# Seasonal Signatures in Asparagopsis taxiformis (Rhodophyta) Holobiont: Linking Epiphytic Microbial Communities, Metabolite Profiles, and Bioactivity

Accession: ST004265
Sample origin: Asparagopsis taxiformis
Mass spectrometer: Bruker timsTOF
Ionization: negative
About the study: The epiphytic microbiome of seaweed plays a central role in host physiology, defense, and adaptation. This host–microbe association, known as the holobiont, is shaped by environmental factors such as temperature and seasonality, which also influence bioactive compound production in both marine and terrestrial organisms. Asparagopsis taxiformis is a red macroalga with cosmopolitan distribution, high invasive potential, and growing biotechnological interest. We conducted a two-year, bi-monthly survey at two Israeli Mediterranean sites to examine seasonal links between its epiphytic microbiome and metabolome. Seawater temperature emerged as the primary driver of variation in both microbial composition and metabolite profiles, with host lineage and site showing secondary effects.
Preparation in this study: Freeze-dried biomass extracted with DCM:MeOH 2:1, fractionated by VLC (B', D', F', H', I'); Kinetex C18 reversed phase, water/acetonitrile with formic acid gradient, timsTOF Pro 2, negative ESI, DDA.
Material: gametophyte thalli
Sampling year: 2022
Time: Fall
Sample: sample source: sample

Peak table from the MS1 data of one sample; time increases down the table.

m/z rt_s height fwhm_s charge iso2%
176.8956 726 2.0e3 52 - -
246.9429 727 2.2e3 43 - -
652.7904 727 2.0e3 22 - -
626.7915 727 1.5e3 22 - -
314.9010 727 1.5e3 10 - -
381.8744 728 1.9e3 30 - -
734.7382 728 1.8e3 22 - -
746.7463 728 1.8e3 16 - -
679.7735 728 1.7e3 21 - -
758.7539 728 1.6e3 16 - -
573.8109 728 1.6e3 11 - -
732.7543 728 1.4e3 13 - -
852.7169 728 1.3e3 9 - -
375.8709 730 3.9e3 27 - -
376.9072 730 3.6e3 41 - -
482.8721 730 2.0e3 30 - -
646.7881 730 1.9e3 18 - -
142.9964 730 1.8e3 84 - -
118.9273 730 1.6e3 28 - -
402.8694 730 1.6e3 28 - -
526.8302 730 1.5e3 11 - -
613.8009 730 1.5e3 12 - -
322.8976 730 1.4e3 7 - -
640.7830 731 3.6e3 22 - -
930.6904 731 2.7e3 24 - -
628.7718 731 2.7e3 25 - -
771.7443 731 2.3e3 24 - -
673.7678 731 2.3e3 23 - -
668.7686 731 1.6e3 19 - -
361.8837 731 1.6e3 8 - -
593.8070 731 1.5e3 11 - -
743.7416 731 1.2e3 6 - -
140.9783 732 4.0e3 44 - -
685.7774 732 3.4e3 20 - -
244.9065 732 3.1e3 48 - -
355.8740 732 3.0e3 25 - -
620.7860 732 3.0e3 23 - -
693.7648 732 2.0e3 14 - -
629.7886 732 1.6e3 22 - -
534.8198 732 1.4e3 19 - -
372.8665 732 1.3e3 22 - -
774.7405 732 1.1e3 7 - -
310.8784 733 4.1e3 44 - -
417.8615 733 3.8e3 32 - -
195.9062 733 2.6e3 68 - -
738.7594 733 2.3e3 18 - -
726.7501 733 2.2e3 20 - -
373.8859 733 2.1e3 34 - -
556.8018 733 1.8e3 41 - -
690.7600 733 1.8e3 18 - -
609.7908 733 1.6e3 26 - -
682.7709 733 1.4e3 14 - -
654.7872 733 1.3e3 12 - -
416.8998 734 2.9e3 35 - -
567.8034 734 1.8e3 16 - -
348.3895 734 1.7e3 7 - -
401.3711 734 1.6e3 11 - -
779.7308 734 1.4e3 12 - -
384.8770 735 3.8e3 29 - -
562.8012 735 2.3e3 34 - -
540.8215 735 2.2e3 41 - -
840.7005 735 2.2e3 27 - -
166.9575 735 2.1e3 40 - -
641.7794 735 2.0e3 21 - -
160.9497 735 1.9e3 36 - -
715.7559 735 1.4e3 9 - -
559.8166 736 3.7e3 24 - -
587.8003 736 2.8e3 23 1 -
270.9430 736 2.5e3 63 - -
637.7783 736 1.3e3 13 - -
114.9343 737 2.9e3 37 - -
522.8073 738 2.6e3 33 - -
364.8758 738 2.2e3 55 - -
134.9733 738 2.1e3 60 - -
244.8752 738 1.8e3 42 - -
662.7707 738 1.7e3 24 - -
608.7934 738 1.6e3 12 - -
555.8095 738 1.5e3 17 - -
335.9002 738 1.5e3 27 - -
376.8669 738 1.5e3 24 - -
694.7627 739 1.8e3 19 - -
670.7580 739 1.8e3 31 - -
576.8065 739 1.7e3 28 - -
425.8486 739 1.7e3 36 - -
291.8963 739 1.5e3 26 - -
184.9684 739 1.5e3 22 - -
523.8226 739 1.5e3 17 - -
350.8405 739 1.3e3 13 - -
434.8549 740 3.6e3 47 - -
596.7869 740 1.6e3 27 - -
182.9891 740 1.4e3 7 - -
564.7929 741 2.3e3 41 - -
344.8782 741 1.9e3 45 - -
310.9356 742 2.8e3 47 - -
204.9709 742 1.8e3 67 - -
348.8890 742 1.5e3 25 - -
196.9041 742 1.4e3 19 - -
436.8438 744 2.6e3 47 - -
429.8477 744 1.1e3 8 - -
396.8622 745 2.0e3 23 - -
397.8605 745 1.9e3 30 - -
476.8371 746 2.0e3 30 - -
470.8407 747 1.7e3 27 - -
500.8163 747 1.7e3 44 - -
450.8387 747 1.6e3 39 - -
330.8802 749 1.8e3 68 - -
227.2016 749 1.3e3 11 - -
264.9088 755 2.8e3 63 - -
272.8838 757 2.2e3 63 - -
370.8733 758 2.7e3 44 - -
446.8398 758 1.6e3 25 - -
154.9475 759 1.6e3 27 - -
304.9015 761 1.6e3 33 - -
224.9162 765 2.6e3 82 - -
158.9440 768 1.6e3 25 - -
260.8930 769 1.6e3 41 - -
176.9361 778 1.8e3 35 - -
172.9584 779 1.4e3 8 - -
255.2334 786 1.5e3 36 - -
201.0259 789 1.8e3 37 - -
195.9063 796 1.7e3 17 - -
306.8983 804 1.8e3 50 - -
308.8847 805 1.3e3 8 - -
346.8472 808 1.7e3 35 - -
330.8809 808 1.7e3 11 - -
452.8135 809 1.7e3 68 - -
436.8420 809 1.4e3 20 - -
235.9057 811 1.2e3 9 - -
288.8878 813 3.2e3 43 - -
118.9518 813 1.6e3 49 - -
372.8619 813 1.3e3 10 - -
500.8157 814 2.4e3 44 - -
291.8965 814 2.2e3 33 - -
246.9304 814 1.4e3 20 - -
434.8463 815 2.9e3 47 - -
364.8746 815 2.4e3 29 - -
376.9075 815 2.0e3 32 - -
311.8928 815 1.7e3 26 - -
612.7976 815 1.7e3 24 - -
450.8407 815 1.2e3 6 - -
344.8784 816 2.1e3 29 - -
417.8576 816 1.6e3 17 - -
450.8200 816 1.3e3 31 - -
397.8599 817 1.9e3 15 - -
416.8427 818 2.9e3 39 - -
506.8328 818 2.8e3 30 - -
262.9079 818 2.0e3 40 - -
270.9429 818 1.9e3 35 - -
204.9711 818 1.8e3 46 - -
347.8866 818 1.6e3 21 - -
310.8783 819 3.6e3 36 - -
310.9357 819 1.7e3 39 - -
144.9649 821 4.1e3 11 - -
350.8711 822 3.2e3 38 - -
299.0450 822 3.1e3 14 - -
142.9964 822 1.2e3 10 - -
407.0158 823 2.0e3 6 - -
512.9811 823 1.7e3 6 - -
341.0452 823 1.5e3 6 - -
578.9529 823 1.3e3 5 - -
447.0096 824 1.4e3 5 - -
156.9435 827 2.2e3 58 - -
246.9428 827 1.4e3 14 - -
184.9684 827 1.4e3 21 - -
246.9315 828 1.7e3 6 - -
458.8295 828 1.4e3 25 - -
244.9064 829 2.9e3 45 - -
204.9137 830 3.8e3 43 - -
166.9577 830 2.2e3 42 - -
456.8349 830 1.8e3 30 - -
116.9508 831 1.5e3 32 - -
410.8251 831 1.3e3 8 - -
140.9784 832 3.8e3 41 - -
246.8989 833 2.2e3 45 - -
352.8638 834 2.4e3 48 - -
244.8753 834 2.1e3 34 - -
188.9057 834 1.5e3 7 - -
180.9264 834 1.3e3 18 - -
209.1551 835 2.5e3 4 - -
265.1483 837 2.5e3 5 - -
178.9033 837 1.6e3 28 - -
206.1557 838 3.0e3 4 - -
138.9106 839 1.8e3 41 - -
286.8913 839 1.7e3 32 - -
311.1690 840 2.9e3 5 - -
171.1392 840 2.9e3 5 - -
305.2164 842 3.0e3 7 - -
325.1848 845 2.8e3 6 - -
134.8946 849 1.4e3 7 - -
937.5898 849 1.1e3 25 - -
339.1999 850 1.9e3 4 - -
473.2831 853 3.2e3 4 - -
419.1522 858 2.4e3 24 - -
919.4448 859 2.4e3 29 1 -
467.2326 860 2.4e3 40 - -
747.5066 860 1.7e3 21 - -
577.4841 860 1.1e3 8 - -
443.1425 862 1.6e3 33 - -
343.2678 862 1.5e3 27 - -
453.2716 863 2.7e3 28 - -
216.8335 863 1.1e3 9 - -
807.5275 864 3.0e3 24 1 -
429.2481 864 3.0e3 42 - -
172.8433 864 2.0e3 70 - -
184.8640 864 2.0e3 36 - -
221.0676 864 1.4e3 49 - -
327.1796 864 1.4e3 5 - -
520.3938 864 1.3e3 11 - -
997.6104 864 1.3e3 33 - -
225.1866 866 3.2e3 5 - -
312.2914 866 2.4e3 29 - -
449.2949 866 1.9e3 23 - -
534.4092 867 2.0e3 30 - -
307.1961 867 1.8e3 28 - -
519.3917 868 3.4e3 25 - -
375.2944 868 2.2e3 30 - -
469.2390 868 1.2e3 15 - -
172.9582 869 2.2e3 42 - -
701.5952 869 2.0e3 31 - -
213.1866 869 1.9e3 6 - -
533.3527 870 2.6e3 32 - -
641.5741 871 1.8e3 29 - -
475.3868 871 1.6e3 18 - -
100.9337 871 1.5e3 18 - -
208.9086 871 1.4e3 19 - -
587.3401 872 1.4e3 16 - -
678.5539 872 1.1e3 12 - -
679.5494 872 1.1e3 7 - -
511.3604 873 2.4e3 29 - -
510.3651 873 2.2e3 32 - -
468.2894 873 1.8e3 29 - -
617.4834 873 1.5e3 24 - -
240.0795 873 1.4e3 24 - -
409.2660 874 2.7e3 40 - -
677.5504 875 2.1e3 28 - -
156.9552 875 1.8e3 16 - -
276.8001 876 1.7e3 41 - -
239.2023 879 2.9e3 5 - -
154.9476 879 2.2e3 47 - -
690.2852 879 1.2e3 5 - -
134.8950 882 1.7e3 29 - -
883.5584 885 2.8e3 17 1 -
823.5370 887 1.7e3 15 - -
